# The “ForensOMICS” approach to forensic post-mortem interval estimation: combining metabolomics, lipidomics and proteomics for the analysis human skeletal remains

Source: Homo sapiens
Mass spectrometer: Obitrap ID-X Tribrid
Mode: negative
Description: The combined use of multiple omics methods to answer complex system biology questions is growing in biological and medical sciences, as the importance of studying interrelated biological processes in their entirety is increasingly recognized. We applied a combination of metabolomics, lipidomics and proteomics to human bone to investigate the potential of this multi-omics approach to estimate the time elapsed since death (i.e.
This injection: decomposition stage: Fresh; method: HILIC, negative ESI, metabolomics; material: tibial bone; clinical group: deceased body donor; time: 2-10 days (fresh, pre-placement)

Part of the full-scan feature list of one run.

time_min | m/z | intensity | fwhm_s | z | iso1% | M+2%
6.57 | 446.261 | 5.2e4 | 10 | - | - | -
6.57 | 813.590 | 5.0e4 | 5 | - | - | -
6.57 | 904.618 | 5.0e4 | 9 | - | - | -
6.57 | 885.647 | 4.4e4 | 23 | - | - | -
6.57 | 758.564 | 3.9e4 | 8 | - | - | -
6.58 | 985.742 | 1.6e5 | 16 | 1 | 28 | -
6.58 | 577.445 | 9.7e4 | 5 | 1 | 52 | -
6.58 | 994.683 | 6.4e4 | 11 | - | - | -
6.59 | 864.655 | 1.8e5 | 5 | 1 | 52 | -
6.59 | 1051.721 | 8.1e4 | 14 | - | - | -
6.59 | 767.564 | 6.5e4 | 6 | 1 | 59 | -
6.59 | 909.554 | 4.2e4 | 10 | - | - | -
6.60 | 841.566 | 1.2e5 | 7 | - | - | -
6.60 | 903.615 | 9.2e4 | 6 | - | - | -
6.60 | 1037.747 | 5.9e4 | 36 | - | - | -
6.60 | 1093.735 | 5.3e4 | 14 | 1 | 65 | -
6.60 | 911.619 | 5.1e4 | 9 | 1 | 56 | -
6.60 | 1039.719 | 4.6e4 | 4 | - | - | -
6.60 | 1057.713 | 4.4e4 | 8 | - | - | -
6.60 | 1097.708 | 4.3e4 | 13 | - | - | -
6.61 | 445.258 | 1.5e5 | 34 | - | - | -
6.61 | 805.579 | 1.3e5 | 17 | 1 | 62 | -
6.61 | 775.531 | 1.1e5 | 8 | - | - | -
6.61 | 623.451 | 7.9e4 | 5 | 1 | 52 | -
6.61 | 724.607 | 7.0e4 | 8 | - | - | -
6.61 | 1053.729 | 4.1e4 | 6 | - | - | -
6.61 | 1175.905 | 3.9e4 | 3 | - | - | -
6.63 | 889.675 | 7.7e4 | 11 | - | - | -
6.63 | 1077.738 | 7.0e4 | 18 | 1 | 100 | -
6.63 | 769.609 | 4.0e4 | 7 | - | - | -
6.63 | 710.554 | 4.0e4 | 8 | - | - | -
6.64 | 754.552 | 1.4e5 | 9 | - | - | -
6.64 | 751.534 | 8.9e4 | 7 | 1 | 45 | -
6.64 | 696.504 | 5.8e4 | 7 | - | - | -
6.64 | 929.629 | 4.5e4 | 6 | - | - | -
6.64 | 466.301 | 4.4e4 | 12 | - | - | -
6.65 | 972.703 | 1.2e5 | 39 | - | - | -
6.65 | 773.516 | 7.7e4 | 6 | 1 | 54 | -
6.65 | 793.581 | 6.9e4 | 10 | 1 | 71 | -
6.65 | 866.597 | 4.0e4 | 21 | - | - | -
6.66 | 890.673 | 1.5e5 | 6 | - | - | -
6.66 | 865.638 | 8.6e4 | 13 | - | - | -
6.66 | 779.529 | 6.0e4 | 9 | - | - | -
6.66 | 750.560 | 5.1e4 | 7 | - | - | -
6.66 | 730.328 | 4.8e4 | 14 | - | - | -
6.66 | 702.542 | 4.2e4 | 9 | - | - | -
6.66 | 605.334 | 4.2e4 | 5 | - | - | -
6.66 | 857.615 | 3.9e4 | 9 | - | - | -
6.67 | 753.586 | 9.0e4 | 11 | - | - | -
6.67 | 970.687 | 5.0e4 | 24 | - | - | -
6.67 | 875.582 | 4.4e4 | 8 | - | - | -
6.67 | 1049.784 | 4.3e4 | 12 | - | - | -
6.67 | 1064.764 | 3.9e4 | 24 | - | - | -
6.69 | 831.595 | 4.7e4 | 24 | - | - | -
6.69 | 439.281 | 4.5e4 | 13 | - | - | -
6.69 | 776.578 | 4.3e4 | 12 | - | - | -
6.69 | 669.485 | 4.0e4 | 9 | - | - | -
6.70 | 780.568 | 1.5e5 | 18 | - | - | -
6.70 | 792.530 | 4.5e4 | 6 | 1 | 69 | -
6.70 | 924.681 | 4.2e4 | 13 | - | - | -
6.70 | 694.533 | 4.1e4 | 7 | - | - | -
6.71 | 1036.731 | 7.6e4 | 6 | - | - | -
6.71 | 1125.890 | 5.8e4 | 11 | 1 | 80 | -
6.71 | 1052.725 | 5.6e4 | 15 | - | - | -
6.71 | 819.595 | 5.1e4 | 8 | - | - | -
6.71 | 812.631 | 4.6e4 | 5 | - | - | -
6.71 | 1006.520 | 4.0e4 | 5 | - | - | -
6.72 | 938.532 | 8.9e4 | 5 | 1 | 59 | -
6.72 | 1038.750 | 4.0e4 | 15 | - | - | -
6.73 | 923.677 | 7.3e4 | 14 | - | - | -
6.73 | 932.514 | 4.4e4 | 7 | - | - | -
6.74 | 801.547 | 1.1e5 | 13 | - | - | -
6.74 | 811.624 | 8.5e4 | 12 | - | - | -
6.74 | 598.503 | 7.0e4 | 5 | - | - | -
6.74 | 508.471 | 4.4e4 | 5 | - | - | -
6.74 | 996.766 | 4.2e4 | 14 | - | - | -
6.74 | 1076.726 | 4.0e4 | 24 | - | - | -
6.75 | 959.679 | 1.9e5 | 25 | - | - | -
6.75 | 593.488 | 1.7e5 | 6 | 1 | 42 | -
6.75 | 796.628 | 5.8e4 | 10 | - | - | -
6.75 | 864.623 | 5.8e4 | 11 | - | - | -
6.76 | 708.613 | 1.6e5 | 7 | 1 | 57 | -
6.76 | 698.584 | 5.7e4 | 7 | - | - | -
6.76 | 782.614 | 4.8e4 | 6 | - | - | -
6.76 | 1017.679 | 4.1e4 | 8 | - | - | -
6.77 | 847.628 | 2.0e5 | 26 | 1 | 59 | -
6.77 | 1061.743 | 7.7e4 | 17 | - | - | -
6.77 | 906.630 | 4.6e4 | 14 | - | - | -
6.77 | 869.644 | 4.4e4 | 9 | - | - | -
6.78 | 847.588 | 7.4e4 | 8 | 1 | 53 | -
6.78 | 890.639 | 6.2e4 | 9 | - | - | -
6.78 | 830.579 | 4.9e4 | 8 | - | - | -
6.78 | 1055.742 | 4.6e4 | 11 | 1 | 84 | -
6.79 | 828.573 | 2.2e5 | 15 | - | - | -
6.79 | 902.641 | 5.0e4 | 13 | - | - | -
6.79 | 783.559 | 4.0e4 | 5 | - | - | -
6.80 | 853.635 | 1.1e5 | 27 | - | - | -
6.80 | 771.575 | 1.0e5 | 13 | 1 | 45 | -
6.80 | 1065.702 | 7.4e4 | 20 | 1 | 69 | -
6.80 | 888.623 | 7.2e4 | 11 | - | - | -
6.80 | 584.488 | 6.4e4 | 5 | - | - | -
6.80 | 1047.771 | 5.9e4 | 13 | 1 | 78 | -
6.80 | 1151.903 | 5.6e4 | 9 | - | - | -
6.80 | 758.563 | 5.3e4 | 15 | - | - | -
6.80 | 1044.699 | 4.6e4 | 4 | - | - | -
6.81 | 879.654 | 1.3e5 | 20 | - | - | -
6.81 | 812.548 | 1.0e5 | 5 | 1 | 66 | -
6.81 | 885.605 | 9.0e4 | 6 | 1 | 63 | -
6.81 | 734.532 | 7.5e4 | 3 | 1 | 39 | -
6.81 | 879.536 | 7.2e4 | 7 | 1 | 88 | -
6.81 | 667.513 | 6.8e4 | 7 | - | - | -
6.81 | 867.615 | 6.6e4 | 37 | - | - | -
6.81 | 953.540 | 6.3e4 | 5 | 1 | 54 | -
6.81 | 1035.726 | 6.3e4 | 18 | - | - | -
6.81 | 1075.724 | 6.3e4 | 14 | - | - | -
6.81 | 1016.736 | 6.2e4 | 18 | - | - | -
6.81 | 1062.748 | 5.9e4 | 20 | 1 | 76 | -
6.81 | 1137.889 | 4.8e4 | 6 | - | - | -
6.81 | 1001.682 | 4.6e4 | 6 | - | - | -
6.81 | 417.285 | 3.9e4 | 20 | - | - | -
6.82 | 885.553 | 2.1e5 | 5 | 1 | 38 | 17
6.82 | 877.640 | 1.5e5 | 12 | 1 | 66 | -
6.82 | 960.682 | 1.4e5 | 26 | - | - | -
6.82 | 915.690 | 1.2e5 | 22 | 1 | 67 | -
6.82 | 739.550 | 9.5e4 | 4 | 1 | 46 | -
6.82 | 799.532 | 7.8e4 | 6 | 1 | 57 | -
6.82 | 1015.741 | 5.9e4 | 4 | - | - | -
6.82 | 947.523 | 5.4e4 | 4 | - | - | -
6.82 | 668.517 | 4.9e4 | 5 | - | - | -
6.82 | 893.629 | 4.6e4 | 13 | 1 | 65 | -
6.82 | 1040.766 | 4.1e4 | 9 | - | - | -
6.83 | 689.554 | 9.5e4 | 5 | 1 | 51 | -
6.83 | 905.669 | 8.6e4 | 22 | 1 | 62 | -
6.83 | 941.591 | 7.8e4 | 7 | - | - | -
6.83 | 777.548 | 7.7e4 | 6 | 1 | 49 | -
6.84 | 911.620 | 4.8e4 | 7 | - | - | -
6.84 | 863.564 | 4.1e4 | 7 | - | - | -
6.85 | 741.549 | 4.0e4 | 5 | - | - | -
6.86 | 827.565 | 5.7e4 | 18 | - | - | -
6.87 | 674.501 | 4.6e4 | 4 | - | - | -
6.88 | 864.659 | 2.3e5 | 9 | 1 | 36 | -
6.88 | 648.480 | 2.3e5 | 6 | 1 | 39 | -
6.88 | 593.440 | 1.9e5 | 5 | 1 | 34 | -
6.88 | 619.503 | 1.5e5 | 5 | 1 | 45 | -
6.88 | 633.341 | 5.4e4 | 53 | - | - | -
6.88 | 534.487 | 5.3e4 | 4 | - | - | -
6.88 | 841.636 | 4.9e4 | 33 | - | - | -
6.88 | 737.556 | 4.8e4 | 7 | - | - | -
6.88 | 928.674 | 4.5e4 | 15 | - | - | -
6.89 | 899.622 | 1.6e5 | 7 | - | - | -
6.89 | 967.606 | 5.1e4 | 5 | - | - | -
6.89 | 932.644 | 4.6e4 | 6 | - | - | -
6.90 | 903.614 | 1.1e5 | 5 | 1 | 52 | -
6.90 | 854.640 | 6.2e4 | 9 | - | - | -
6.90 | 951.668 | 5.4e4 | 7 | - | - | -
6.90 | 563.430 | 4.6e4 | 5 | - | - | -
6.91 | 985.695 | 2.3e5 | 26 | 1 | 76 | -
6.91 | 757.560 | 8.8e4 | 14 | - | - | -
6.91 | 915.651 | 5.8e4 | 15 | - | - | -
6.91 | 970.685 | 4.9e4 | 9 | - | - | -
6.92 | 890.672 | 9.6e4 | 7 | - | - | -
6.92 | 765.546 | 9.3e4 | 5 | 1 | 40 | -
6.92 | 769.608 | 4.0e4 | 9 | - | - | -
6.93 | 764.541 | 1.1e5 | 7 | - | - | -
6.93 | 1015.220 | 7.6e4 | 5 | 1 | 89 | 101
6.93 | 1033.709 | 7.3e4 | 26 | - | - | -
6.93 | 943.684 | 7.3e4 | 20 | - | - | -
6.93 | 949.733 | 6.3e4 | 5 | - | - | -
6.93 | 929.629 | 5.2e4 | 8 | - | - | -
6.93 | 466.301 | 4.3e4 | 20 | - | - | -
6.93 | 439.282 | 4.0e4 | 15 | - | - | -
6.93 | 1060.733 | 3.9e4 | 10 | - | - | -
6.93 | 720.408 | 3.9e4 | 15 | - | - | -
6.94 | 1042.239 | 9.9e4 | 3 | 1 | 68 | 58
6.94 | 839.620 | 7.9e4 | 11 | - | - | -
6.94 | 726.385 | 7.0e4 | 37 | - | - | -
6.94 | 908.690 | 4.4e4 | 9 | - | - | -
6.94 | 1040.722 | 4.0e4 | 7 | - | - | -
6.95 | 924.681 | 4.7e4 | 12 | - | - | -
6.95 | 1050.706 | 4.6e4 | 12 | - | - | -
6.95 | 837.604 | 4.2e4 | 6 | - | - | -
6.96 | 852.625 | 1.4e5 | 30 | - | - | -
6.96 | 753.586 | 1.3e5 | 6 | 1 | 53 | -
6.96 | 859.587 | 6.6e4 | 7 | 1 | 62 | -
6.96 | 1059.730 | 6.6e4 | 30 | - | - | -
6.96 | 813.546 | 4.1e4 | 4 | - | - | -
6.97 | 708.548 | 2.0e5 | 5 | - | - | -
6.97 | 481.329 | 1.4e5 | 54 | - | - | -
6.97 | 897.554 | 9.3e4 | 7 | 1 | 54 | -
6.97 | 810.570 | 8.6e4 | 9 | - | - | -
6.97 | 701.551 | 6.1e4 | 5 | - | - | -
6.97 | 560.347 | 6.0e4 | 24 | - | - | -
6.97 | 751.549 | 4.1e4 | 6 | - | - | -
6.97 | 517.298 | 4.0e4 | 18 | - | - | -
6.97 | 1009.697 | 3.8e4 | 8 | - | - | -
6.98 | 861.603 | 1.3e5 | 16 | - | - | -
6.98 | 923.677 | 9.3e4 | 8 | - | - | -
6.98 | 783.573 | 9.3e4 | 7 | 1 | 51 | -
6.98 | 891.535 | 4.9e4 | 5 | - | - | -
6.98 | 965.540 | 4.4e4 | 4 | - | - | -
6.98 | 370.159 | 4.2e4 | 37 | - | - | -
6.98 | 993.693 | 4.0e4 | 4 | - | - | -
6.98 | 888.663 | 3.9e4 | 24 | - | - | -
6.99 | 683.544 | 1.3e5 | 8 | 1 | 58 | -
6.99 | 858.645 | 1.1e5 | 5 | - | - | -
6.99 | 811.627 | 7.2e4 | 5 | 1 | 49 | -
6.99 | 644.380 | 7.0e4 | 28 | - | - | -
6.99 | 1125.890 | 6.0e4 | 7 | 1 | 77 | -
6.99 | 873.644 | 5.7e4 | 14 | 1 | 75 | -
6.99 | 919.551 | 5.6e4 | 5 | - | - | -
6.99 | 1034.713 | 4.5e4 | 8 | - | - | -
6.99 | 833.571 | 4.2e4 | 9 | - | - | -
6.99 | 733.438 | 3.9e4 | 24 | - | - | -
7.00 | 789.586 | 2.3e5 | 11 | 1 | 41 | -
7.00 | 790.557 | 1.3e5 | 6 | 1 | 55 | -
7.00 | 857.645 | 6.9e4 | 17 | - | - | -
7.00 | 650.367 | 5.4e4 | 31 | - | - | -
7.00 | 1152.909 | 4.3e4 | 6 | - | - | -
7.01 | 878.667 | 4.4e4 | 12 | - | - | -
7.02 | 869.651 | 6.0e4 | 6 | - | - | -
7.03 | 777.586 | 2.4e5 | 9 | 1 | 61 | -
7.03 | 775.595 | 7.4e4 | 11 | - | - | -
7.03 | 773.376 | 5.2e4 | 15 | - | - | -
7.03 | 919.602 | 4.0e4 | 11 | - | - | -
7.05 | 847.588 | 1.1e5 | 8 | 1 | 39 | -
7.05 | 531.371 | 4.8e4 | 51 | - | - | -
7.05 | 831.597 | 4.4e4 | 3 | - | - | -
7.06 | 772.374 | 7.9e4 | 18 | - | - | -
7.06 | 809.575 | 7.1e4 | 9 | - | - | -
7.06 | 697.408 | 5.7e4 | 39 | - | - | -
7.06 | 1017.678 | 5.1e4 | 15 | 1 | 96 | -
7.07 | 681.529 | 2.2e5 | 5 | 1 | 36 | -
7.07 | 875.618 | 1.9e5 | 9 | 1 | 56 | -
7.07 | 829.616 | 9.7e4 | 7 | 1 | 65 | -
7.07 | 993.681 | 4.6e4 | 6 | - | - | -
7.07 | 840.624 | 4.4e4 | 20 | - | - | -
7.08 | 675.388 | 8.7e4 | 52 | 1 | 57 | -
7.08 | 973.735 | 6.6e4 | 15 | - | - | -
7.08 | 865.669 | 5.7e4 | 4 | - | - | -
7.08 | 586.324 | 4.0e4 | 24 | - | - | -
7.09 | 941.590 | 8.0e4 | 6 | 1 | 47 | -
7.09 | 869.620 | 4.2e4 | 6 | - | - | -
7.10 | 836.591 | 5.0e4 | 9 | - | - | -
7.10 | 1073.707 | 4.0e4 | 9 | - | - | -
7.10 | 508.348 | 2.2e5 | 35 | 1 | 36 | -
7.10 | 556.492 | 2.1e5 | 5 | 1 | 33 | -
7.10 | 841.593 | 1.0e5 | 7 | - | - | -
7.10 | 606.508 | 9.8e4 | 8 | 1 | 59 | -
7.10 | 1096.696 | 8.2e4 | 6 | 1 | 66 | -
7.10 | 967.686 | 7.8e4 | 7 | - | - | -
7.10 | 596.480 | 7.5e4 | 6 | - | - | -
7.10 | 931.643 | 6.3e4 | 8 | 1 | 68 | -
7.10 | 1037.702 | 5.9e4 | 9 | 1 | 93 | -
7.11 | 969.680 | 2.2e5 | 6 | 1 | 73 | -
7.11 | 1022.715 | 2.2e5 | 9 | - | - | -
7.11 | 951.709 | 2.1e5 | 6 | 1 | 49 | -
7.11 | 901.636 | 1.9e5 | 6 | 1 | 61 | -
7.11 | 958.707 | 1.8e5 | 7 | - | - | -
7.11 | 867.652 | 1.8e5 | 10 | 1 | 55 | -
7.11 | 1013.702 | 1.8e5 | 6 | 1 | 78 | -
7.11 | 1029.726 | 1.7e5 | 5 | 1 | 71 | -
7.11 | 455.248 | 1.7e5 | 8 | 1 | 30 | -
7.11 | 1002.733 | 1.6e5 | 9 | - | - | -
7.11 | 569.334 | 1.6e5 | 76 | 1 | 49 | -
7.11 | 842.596 | 1.6e5 | 6 | 1 | 47 | -
7.11 | 745.560 | 1.4e5 | 6 | 1 | 71 | -
7.11 | 546.464 | 1.3e5 | 5 | 1 | 37 | -
7.11 | 1056.751 | 1.3e5 | 6 | 1 | 104 | -
7.11 | 929.673 | 1.2e5 | 7 | 1 | 44 | -
7.11 | 421.297 | 1.2e5 | 12 | - | - | -
7.11 | 1043.697 | 1.0e5 | 6 | 1 | 66 | -
7.11 | 681.505 | 1.0e5 | 5 | - | - | -
7.11 | 907.686 | 1.0e5 | 9 | 1 | 75 | -
7.11 | 868.613 | 1.0e5 | 5 | - | - | -
7.11 | 815.575 | 1.0e5 | 6 | - | - | -
7.11 | 885.659 | 9.8e4 | 21 | 1 | 49 | -
7.11 | 716.529 | 9.2e4 | 5 | - | - | -
7.11 | 1012.702 | 9.0e4 | 13 | - | - | -
7.11 | 689.510 | 8.9e4 | 5 | - | - | -
7.11 | 905.629 | 8.8e4 | 12 | 1 | 64 | -
7.11 | 573.483 | 7.7e4 | 6 | - | - | -
7.11 | 683.505 | 6.9e4 | 6 | - | - | -
7.11 | 558.463 | 5.8e4 | 3 | - | - | -
7.11 | 561.302 | 5.6e4 | 12 | - | - | -
7.11 | 897.617 | 5.5e4 | 9 | - | - | -
7.11 | 431.191 | 5.4e4 | 7 | - | - | -
7.11 | 1040.715 | 5.3e4 | 7 | - | - | -
7.11 | 1082.772 | 5.0e4 | 7 | - | - | -
7.11 | 866.595 | 5.0e4 | 12 | - | - | -
7.11 | 1010.695 | 4.9e4 | 6 | - | - | -
7.11 | 1043.749 | 4.7e4 | 6 | - | - | -
7.11 | 1137.890 | 4.6e4 | 6 | - | - | -
7.11 | 880.615 | 4.4e4 | 7 | - | - | -
7.11 | 871.594 | 4.1e4 | 10 | - | - | -
7.11 | 377.243 | 4.0e4 | 16 | - | - | -
7.12 | 544.311 | 2.1e5 | 9 | 1 | 46 | -
7.12 | 485.271 | 2.0e5 | 4 | 1 | 38 | -
7.12 | 1031.735 | 2.0e5 | 8 | 1 | 71 | -
7.12 | 931.686 | 1.9e5 | 10 | 1 | 60 | -
7.12 | 1016.720 | 1.7e5 | 6 | 1 | 98 | -
7.12 | 883.644 | 1.6e5 | 8 | 1 | 66 | -
7.12 | 947.675 | 1.6e5 | 6 | - | - | -
7.12 | 894.672 | 1.5e5 | 19 | - | - | -
7.12 | 761.516 | 1.5e5 | 6 | 1 | 56 | -
7.12 | 788.542 | 1.4e5 | 11 | - | - | -
7.12 | 1047.728 | 1.2e5 | 8 | 1 | 74 | -
7.12 | 855.611 | 1.1e5 | 6 | 1 | 64 | 45
7.12 | 384.933 | 1.1e5 | 29 | - | - | -
7.12 | 880.657 | 8.6e4 | 3 | - | - | -
7.12 | 1020.697 | 7.6e4 | 10 | - | - | -
7.12 | 531.348 | 7.0e4 | 4 | - | - | -
7.12 | 696.545 | 6.5e4 | 8 | - | - | -
7.12 | 477.268 | 6.4e4 | 3 | - | - | -
7.12 | 534.282 | 6.3e4 | 9 | - | - | -
7.12 | 1028.701 | 5.8e4 | 27 | - | - | -
7.12 | 623.498 | 5.1e4 | 5 | - | - | -
7.12 | 898.622 | 5.0e4 | 6 | - | - | -
7.12 | 924.639 | 4.9e4 | 9 | - | - | -
7.12 | 445.219 | 4.8e4 | 6 | - | - | -
7.12 | 827.614 | 4.7e4 | 26 | - | - | -
7.12 | 814.561 | 4.3e4 | 3 | - | - | -
7.13 | 379.278 | 1.6e5 | 16 | - | - | -
7.13 | 837.604 | 4.9e4 | 14 | - | - | -
7.13 | 737.553 | 4.9e4 | 7 | - | - | -
7.13 | 1017.578 | 4.5e4 | 3 | - | - | -
7.14 | 978.687 | 2.3e5 | 10 | - | - | -
7.14 | 1040.764 | 2.2e5 | 15 | - | - | -
7.14 | 378.916 | 1.9e5 | 29 | - | - | -
7.14 | 1015.707 | 1.3e5 | 8 | - | - | -
7.14 | 908.648 | 1.1e5 | 19 | - | - | -
7.14 | 875.659 | 9.4e4 | 9 | 1 | 54 | -
7.14 | 835.588 | 9.2e4 | 8 | - | - | -
7.14 | 993.710 | 8.4e4 | 7 | 1 | 87 | -
7.14 | 775.532 | 8.3e4 | 5 | - | - | -
7.14 | 1151.906 | 7.2e4 | 5 | - | - | -
7.14 | 616.505 | 7.0e4 | 5 | - | - | -
7.14 | 854.640 | 6.8e4 | 7 | - | - | -
7.14 | 682.507 | 6.5e4 | 6 | - | - | -
7.14 | 588.474 | 6.0e4 | 5 | - | - | -
7.14 | 438.287 | 5.8e4 | 11 | - | - | -
7.14 | 877.591 | 5.5e4 | 7 | - | - | -
7.14 | 1042.768 | 5.1e4 | 4 | - | - | -
7.14 | 781.574 | 4.9e4 | 11 | - | - | -
7.14 | 1068.719 | 4.8e4 | 11 | - | - | -
7.14 | 1037.782 | 3.9e4 | 6 | - | - | -
7.15 | 368.245 | 2.3e5 | 6 | - | - | -
7.15 | 865.637 | 2.0e5 | 9 | 1 | 78 | -
7.15 | 1066.781 | 1.7e5 | 24 | - | - | -
7.15 | 812.580 | 1.3e5 | 5 | - | - | -
7.15 | 882.632 | 1.1e5 | 10 | - | - | -
7.15 | 1055.747 | 1.0e5 | 7 | - | - | -
7.15 | 626.534 | 9.8e4 | 5 | 1 | 50 | -
7.15 | 417.285 | 8.6e4 | 9 | - | - | -
7.15 | 955.608 | 8.3e4 | 5 | 1 | 70 | -
7.15 | 1058.758 | 5.9e4 | 9 | - | - | -
7.15 | 967.606 | 4.2e4 | 9 | - | - | -
7.15 | 923.634 | 3.9e4 | 7 | - | - | -
7.16 | 753.548 | 1.4e5 | 9 | - | - | -
7.16 | 446.904 | 1.1e5 | 25 | - | - | -
7.16 | 801.548 | 9.7e4 | 8 | - | - | -
7.16 | 452.921 | 8.7e4 | 19 | - | - | -
7.16 | 600.518 | 7.2e4 | 5 | - | - | -
7.16 | 617.508 | 6.4e4 | 5 | - | - | -
7.16 | 949.590 | 6.3e4 | 6 | - | - | -
7.16 | 559.306 | 5.6e4 | 12 | - | - | -
7.16 | 878.594 | 5.5e4 | 7 | - | - | -
7.16 | 1051.720 | 5.2e4 | 28 | - | - | -
7.16 | 725.556 | 5.1e4 | 5 | - | - | -
7.16 | 698.520 | 4.6e4 | 6 | - | - | -
7.17 | 786.562 | 1.4e5 | 6 | 1 | 55 | -
7.17 | 802.553 | 8.5e4 | 9 | - | - | -
7.17 | 514.891 | 8.0e4 | 31 | - | - | -
7.17 | 762.562 | 6.3e4 | 6 | - | - | -
7.17 | 411.268 | 5.8e4 | 9 | - | - | -
7.17 | 1033.706 | 5.6e4 | 10 | - | - | -
7.17 | 508.874 | 5.4e4 | 25 | - | - | -
7.17 | 582.878 | 5.2e4 | 18 | - | - | -
7.17 | 1067.716 | 4.7e4 | 27 | - | - | -
7.17 | 451.268 | 4.7e4 | 5 | - | - | -
7.17 | 672.504 | 4.6e4 | 6 | - | - | -
7.18 | 871.661 | 5.8e4 | 8 | 1 | 66 | -
7.18 | 903.610 | 4.9e4 | 7 | 1 | 92 | -
7.20 | 913.635 | 2.3e5 | 6 | 1 | 54 | -
7.20 | 818.620 | 1.8e5 | 9 | - | - | -
7.20 | 667.513 | 1.4e5 | 5 | 1 | 44 | -
7.20 | 648.368 | 1.2e5 | 34 | 1 | 50 | -
7.20 | 1030.685 | 8.8e4 | 10 | 1 | 74 | -
7.20 | 930.701 | 7.5e4 | 5 | - | - | -
7.20 | 816.574 | 7.3e4 | 14 | - | - | -
7.20 | 606.322 | 6.0e4 | 25 | - | - | -
7.20 | 591.461 | 5.5e4 | 5 | - | - | -
7.21 | 843.632 | 1.6e5 | 7 | - | - | -
7.21 | 932.715 | 1.3e5 | 5 | - | - | -
7.21 | 767.565 | 1.2e5 | 6 | - | - | -
7.21 | 854.592 | 5.8e4 | 12 | - | - | -
7.21 | 722.511 | 5.1e4 | 5 | - | - | -
7.21 | 831.560 | 4.4e4 | 4 | - | - | -
7.21 | 981.623 | 4.2e4 | 7 | 1 | 74 | -
7.22 | 892.656 | 1.3e5 | 22 | - | - | -
7.22 | 751.570 | 5.9e4 | 8 | - | - | -
